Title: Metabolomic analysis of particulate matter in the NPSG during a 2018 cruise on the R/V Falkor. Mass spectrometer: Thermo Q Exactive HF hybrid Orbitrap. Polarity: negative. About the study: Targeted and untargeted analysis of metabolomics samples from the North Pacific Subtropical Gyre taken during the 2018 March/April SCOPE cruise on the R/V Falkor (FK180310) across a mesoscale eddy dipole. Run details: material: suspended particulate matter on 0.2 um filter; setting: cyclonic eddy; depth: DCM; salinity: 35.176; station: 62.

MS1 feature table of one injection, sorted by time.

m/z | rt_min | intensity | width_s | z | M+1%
692.782 | 21.45 | 2.0e5 | 7 | - | -
124.001 | 21.47 | 6.5e5 | 67 | - | -
684.110 | 21.47 | 4.2e5 | 12 | - | -
227.320 | 21.47 | 3.4e5 | 13 | - | -
825.395 | 21.47 | 2.2e5 | 8 | - | -
675.281 | 21.47 | 2.0e5 | 9 | - | -
769.771 | 21.48 | 6.0e5 | 16 | - | -
648.119 | 21.48 | 5.3e5 | 16 | - | -
730.785 | 21.48 | 5.1e5 | 4 | - | -
873.378 | 21.48 | 4.9e5 | 8 | - | -
315.402 | 21.48 | 4.7e5 | 7 | - | -
61.017 | 21.48 | 4.5e5 | 5 | - | -
641.824 | 21.48 | 4.4e5 | 16 | - | -
855.726 | 21.48 | 4.2e5 | 5 | - | -
146.979 | 21.48 | 3.9e5 | 21 | - | -
822.754 | 21.48 | 3.7e5 | 32 | - | -
61.027 | 21.48 | 2.7e5 | 19 | - | -
145.978 | 21.50 | 6.7e5 | 19 | - | -
736.798 | 21.50 | 6.0e5 | 3 | - | -
602.305 | 21.50 | 5.8e5 | 4 | - | -
699.773 | 21.50 | 4.6e5 | 16 | - | -
782.075 | 21.50 | 4.3e5 | 8 | - | -
754.753 | 21.50 | 3.4e5 | 13 | - | -
757.749 | 21.50 | 3.3e5 | 11 | - | -
538.333 | 21.50 | 2.3e5 | 23 | - | -
82.974 | 21.50 | 2.2e5 | 6 | - | -
814.235 | 21.50 | 1.5e5 | 6 | - | -
96.056 | 21.53 | 6.6e5 | 4 | - | -
146.071 | 21.53 | 6.0e5 | 5 | - | -
186.078 | 21.53 | 5.5e5 | 4 | - | -
177.947 | 21.53 | 4.8e5 | 4 | - | -
71.982 | 21.53 | 3.6e5 | 7 | - | -
164.057 | 21.53 | 2.6e5 | 4 | - | -
157.015 | 21.53 | 2.2e5 | 10 | - | -
